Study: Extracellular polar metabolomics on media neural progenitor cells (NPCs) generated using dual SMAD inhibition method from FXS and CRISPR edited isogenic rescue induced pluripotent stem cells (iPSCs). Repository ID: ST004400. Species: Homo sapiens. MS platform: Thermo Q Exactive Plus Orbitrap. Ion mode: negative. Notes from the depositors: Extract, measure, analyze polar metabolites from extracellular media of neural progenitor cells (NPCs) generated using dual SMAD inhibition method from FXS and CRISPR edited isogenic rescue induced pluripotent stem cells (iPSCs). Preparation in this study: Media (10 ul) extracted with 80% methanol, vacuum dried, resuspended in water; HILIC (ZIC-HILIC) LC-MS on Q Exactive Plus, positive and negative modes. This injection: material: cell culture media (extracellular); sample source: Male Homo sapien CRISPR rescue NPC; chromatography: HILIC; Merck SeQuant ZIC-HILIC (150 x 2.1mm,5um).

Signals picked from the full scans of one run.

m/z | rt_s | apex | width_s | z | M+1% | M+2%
101.023 | 522 | 1.5e6 | 6 | - | - | -
106.040 | 523 | 5.9e6 | 7 | - | - | -
174.040 | 523 | 4.5e6 | 11 | 1 | 6 | -
94.979 | 526 | 2.3e7 | 20 | - | - | -
76.969 | 529 | 6.4e6 | 7 | - | - | -
106.040 | 529 | 3.2e6 | 7 | - | - | -
94.979 | 530 | 2.6e7 | 10 | - | - | -
96.976 | 530 | 9.7e5 | 41 | - | - | -
132.029 | 532 | 1.8e7 | 14 | 1 | 4 | -
88.039 | 532 | 2.5e6 | 16 | 1 | 4 | -
115.002 | 532 | 9.5e5 | 32 | 1 | 4 | -
113.023 | 533 | 1.7e6 | 36 | - | - | -
76.969 | 538 | 6.2e6 | 9 | - | - | -
96.976 | 540 | 9.3e5 | 7 | - | - | -
208.934 | 543 | 8.5e5 | 68 | - | - | -
76.969 | 545 | 6.0e6 | 7 | - | - | -
154.946 | 545 | 5.5e6 | 10 | - | - | -
117.018 | 545 | 1.3e6 | 13 | 1 | 6 | 19
112.039 | 545 | 1.2e6 | 35 | 1 | 6 | -
106.040 | 546 | 6.5e6 | 6 | - | - | -
107.035 | 546 | 5.0e6 | 6 | 1 | 5 | -
132.056 | 546 | 2.2e6 | 6 | 1 | 8 | -
145.051 | 546 | 1.8e6 | 6 | - | - | -
83.024 | 546 | 1.2e6 | 6 | - | - | -
121.051 | 546 | 1.1e6 | 6 | - | - | -
91.029 | 546 | 9.6e5 | 4 | - | - | -
118.040 | 546 | 8.8e5 | 6 | - | - | -
122.035 | 546 | 8.7e5 | 6 | - | - | -
148.051 | 546 | 8.6e5 | 6 | - | - | -
94.979 | 549 | 2.4e7 | 7 | - | - | -
87.007 | 549 | 1.7e6 | 23 | 1 | 4 | -
175.024 | 549 | 1.7e6 | 22 | 1 | 7 | -
96.976 | 550 | 9.9e5 | 30 | - | - | -
154.946 | 553 | 5.9e6 | 9 | - | - | -
145.061 | 553 | 8.9e5 | 45 | - | - | -
94.979 | 558 | 2.2e7 | 9 | - | - | -
134.046 | 558 | 1.0e7 | 7 | - | - | -
154.946 | 558 | 5.8e6 | 6 | - | - | -
89.023 | 558 | 2.7e6 | 6 | - | - | -
101.023 | 558 | 1.2e6 | 26 | - | - | -
91.029 | 558 | 9.5e5 | 9 | - | - | -
107.035 | 561 | 2.5e6 | 9 | - | - | -
76.969 | 562 | 6.4e6 | 9 | - | - | -
239.016 | 562 | 3.3e6 | 16 | 1 | 6 | 10
89.023 | 565 | 2.9e6 | 67 | - | - | -
113.023 | 565 | 1.1e6 | 7 | - | - | -
75.007 | 565 | 9.8e5 | 7 | - | - | -
76.969 | 569 | 5.9e6 | 4 | - | - | -
134.046 | 572 | 9.9e6 | 115 | - | - | -
107.035 | 572 | 2.0e6 | 9 | - | - | -
75.007 | 572 | 1.0e6 | 29 | - | - | -
113.023 | 572 | 9.8e5 | 10 | - | - | -
94.979 | 574 | 2.3e7 | 9 | - | - | -
125.023 | 574 | 2.1e6 | 14 | - | - | -
117.018 | 574 | 9.1e5 | 9 | - | - | -
179.055 | 581 | 8.0e6 | 13 | 1 | 7 | 1
106.040 | 581 | 5.9e6 | 9 | 1 | 6 | -
107.035 | 581 | 3.8e6 | 10 | - | - | -
109.039 | 581 | 1.8e6 | 24 | - | - | -
145.051 | 581 | 1.4e6 | 7 | 1 | 6 | -
83.024 | 581 | 1.0e6 | 19 | - | - | -
101.023 | 581 | 1.0e6 | 16 | - | - | -
117.018 | 581 | 9.5e5 | 7 | 1 | 7 | -
133.013 | 582 | 3.9e6 | 30 | 1 | 5 | -
94.979 | 584 | 2.3e7 | 10 | - | - | -
117.018 | 585 | 8.9e5 | 10 | - | - | -
107.035 | 589 | 3.0e6 | 6 | - | - | -
154.946 | 592 | 7.1e6 | 33 | - | - | -
76.969 | 592 | 6.4e6 | 16 | - | - | -
96.976 | 592 | 1.0e6 | 13 | - | - | -
94.979 | 595 | 2.4e7 | 14 | - | - | -
95.979 | 595 | 1.4e6 | 151 | - | - | -
76.969 | 599 | 5.9e6 | 9 | - | - | -
281.108 | 599 | 2.1e6 | 26 | - | - | -
263.097 | 599 | 1.6e6 | 29 | - | - | -
101.023 | 599 | 9.6e5 | 27 | - | - | -
172.957 | 601 | 1.8e7 | 119 | - | - | -
154.946 | 601 | 7.4e6 | 13 | - | - | -
107.035 | 601 | 3.2e6 | 9 | - | - | -
173.957 | 601 | 1.9e6 | 119 | 1 | 15 | -
174.954 | 601 | 1.3e6 | 118 | - | - | -
113.023 | 601 | 9.8e5 | 9 | - | - | -
75.007 | 601 | 9.4e5 | 42 | - | - | -
232.924 | 602 | 3.7e6 | 111 | - | - | -
94.979 | 604 | 2.2e7 | 9 | - | - | -
106.040 | 608 | 7.1e6 | 17 | - | - | -
107.035 | 608 | 4.6e6 | 19 | - | - | -
83.024 | 608 | 1.3e6 | 19 | - | - | -
122.035 | 608 | 9.5e5 | 19 | - | - | -
148.051 | 608 | 8.9e5 | 19 | - | - | -
76.969 | 612 | 5.7e6 | 7 | - | - | -
96.976 | 612 | 9.0e5 | 10 | - | - | -
94.979 | 615 | 2.3e7 | 13 | - | - | -
440.133 | 620 | 3.1e6 | 13 | 1 | 22 | 3
101.023 | 621 | 8.4e5 | 4 | - | - | -
94.979 | 624 | 2.4e7 | 7 | - | - | -
76.969 | 624 | 6.6e6 | 7 | - | - | -
199.969 | 624 | 2.5e6 | 13 | 1 | 4 | 8
101.023 | 625 | 9.0e5 | 12 | - | - | -
154.946 | 629 | 6.9e6 | 14 | - | - | -
292.892 | 629 | 1.4e6 | 111 | - | - | -
94.979 | 631 | 2.3e7 | 12 | - | - | -
76.969 | 631 | 5.8e6 | 12 | - | - | -
106.040 | 631 | 4.7e6 | 9 | - | - | -
113.023 | 631 | 1.0e6 | 29 | 1 | 8 | -
310.902 | 632 | 9.8e5 | 112 | - | - | -
154.946 | 637 | 6.7e6 | 7 | - | - | -
89.023 | 637 | 2.5e6 | 16 | - | - | -
107.035 | 638 | 2.6e6 | 14 | 1 | 4 | -
145.051 | 638 | 1.1e6 | 6 | - | - | -
76.969 | 640 | 5.6e6 | 4 | - | - | -
75.007 | 642 | 9.2e5 | 10 | - | - | -
76.969 | 644 | 5.4e6 | 10 | - | - | -
96.959 | 645 | 6.3e6 | 4 | - | - | -
406.903 | 646 | 2.3e6 | 6 | 1 | 20 | 13
106.040 | 647 | 4.4e6 | 14 | 1 | 6 | -
135.944 | 647 | 1.8e6 | 7 | - | - | -
88.987 | 647 | 1.3e6 | 9 | - | - | -
101.023 | 647 | 1.0e6 | 9 | - | - | -
94.979 | 648 | 2.7e7 | 14 | - | - | -
117.018 | 648 | 2.2e6 | 6 | - | - | -
113.023 | 650 | 9.8e5 | 6 | - | - | -
89.023 | 651 | 2.4e6 | 9 | - | - | -
79.956 | 651 | 1.1e6 | 10 | - | - | -
96.959 | 653 | 8.3e7 | 10 | - | - | -
174.937 | 653 | 1.3e7 | 9 | - | - | -
138.970 | 653 | 1.2e7 | 10 | 1 | 2 | 5
194.927 | 653 | 9.8e6 | 9 | - | - | -
98.955 | 653 | 3.8e6 | 10 | - | - | -
95.979 | 653 | 1.0e6 | 7 | - | - | -
196.923 | 653 | 9.4e5 | 9 | - | - | -
216.909 | 653 | 9.2e5 | 12 | - | - | -
176.933 | 653 | 9.0e5 | 9 | - | - | -
191.019 | 654 | 1.3e6 | 14 | 1 | 9 | -
121.039 | 655 | 1.0e6 | 7 | - | - | -
106.040 | 657 | 7.9e6 | 7 | 1 | 5 | 3
107.035 | 657 | 5.4e6 | 7 | 1 | 4 | -
109.039 | 657 | 2.5e6 | 7 | - | - | -
145.051 | 657 | 2.0e6 | 7 | 1 | 7 | -
83.024 | 657 | 1.7e6 | 7 | - | - | -
122.035 | 657 | 1.4e6 | 6 | - | - | -
148.051 | 657 | 1.1e6 | 7 | - | - | -
134.035 | 657 | 1.1e6 | 6 | - | - | -
91.029 | 657 | 1.0e6 | 6 | - | - | -
121.051 | 657 | 9.9e5 | 9 | - | - | -
92.024 | 657 | 9.8e5 | 7 | - | - | -
136.050 | 657 | 9.3e5 | 7 | - | - | -
163.061 | 657 | 8.6e5 | 9 | - | - | -
252.915 | 657 | 4.7e6 | 13 | - | - | -
76.969 | 658 | 5.8e6 | 6 | - | - | -
270.925 | 658 | 8.7e5 | 14 | - | - | -
154.946 | 660 | 2.9e6 | 4 | - | - | -
135.944 | 660 | 2.3e6 | 6 | - | - | -
137.939 | 660 | 8.9e5 | 7 | - | - | -
96.976 | 660 | 8.3e5 | 16 | - | - | -
406.903 | 660 | 3.0e6 | 5 | 1 | 20 | 14
484.880 | 660 | 1.1e6 | 5 | 1 | 27 | 19
76.969 | 663 | 5.8e6 | 13 | - | - | -
107.035 | 664 | 3.4e6 | 10 | - | - | -
89.023 | 664 | 2.4e6 | 6 | - | - | -
101.023 | 664 | 9.2e5 | 16 | - | - | -
154.946 | 667 | 6.5e6 | 9 | - | - | -
292.892 | 668 | 1.5e6 | 87 | - | - | -
94.979 | 670 | 2.2e7 | 9 | - | - | -
75.007 | 673 | 8.3e5 | 7 | - | - | -
94.979 | 674 | 2.2e7 | 9 | - | - | -
76.969 | 674 | 5.4e6 | 4 | - | - | -
96.976 | 674 | 8.4e5 | 9 | - | - | -
310.902 | 676 | 1.0e6 | 87 | - | - | -
154.946 | 680 | 6.8e6 | 20 | - | - | -
76.969 | 680 | 5.6e6 | 12 | - | - | -
94.979 | 687 | 2.1e7 | 12 | - | - | -
76.969 | 689 | 5.2e6 | 9 | - | - | -
94.979 | 700 | 2.2e7 | 16 | 1 | 0 | -
154.946 | 700 | 6.1e6 | 6 | - | - | -
76.969 | 707 | 5.1e6 | 14 | - | - | -
134.046 | 712 | 9.7e6 | 38 | - | - | -
154.946 | 720 | 6.1e6 | 23 | - | - | -
94.979 | 725 | 2.1e7 | 9 | - | - | -
76.969 | 725 | 5.1e6 | 7 | - | - | -
154.946 | 731 | 6.0e6 | 6 | - | - | -
94.979 | 732 | 2.1e7 | 10 | - | - | -
170.942 | 735 | 4.9e6 | 14 | 1 | 2 | 9
88.969 | 735 | 8.4e5 | 14 | - | - | -
154.946 | 736 | 5.9e6 | 6 | - | - | -
76.969 | 738 | 4.9e6 | 7 | - | - | -
154.946 | 742 | 6.7e6 | 7 | - | - | -
76.969 | 745 | 5.3e6 | 9 | - | - | -
94.979 | 751 | 2.2e7 | 12 | 1 | 0 | -
154.946 | 751 | 6.5e6 | 10 | - | - | -
319.064 | 751 | 2.1e6 | 17 | 1 | 10 | 6
145.097 | 752 | 1.7e7 | 17 | 1 | 7 | -
209.009 | 752 | 2.2e6 | 13 | 1 | 10 | -
165.018 | 752 | 1.2e6 | 13 | 1 | 8 | -
134.046 | 754 | 1.0e7 | 36 | - | - | -
76.969 | 755 | 5.1e6 | 7 | - | - | -
94.979 | 761 | 2.1e7 | 10 | - | - | -
154.946 | 764 | 6.9e6 | 14 | - | - | -
232.924 | 764 | 3.6e6 | 235 | - | - | -
76.969 | 765 | 5.3e6 | 14 | - | - | -
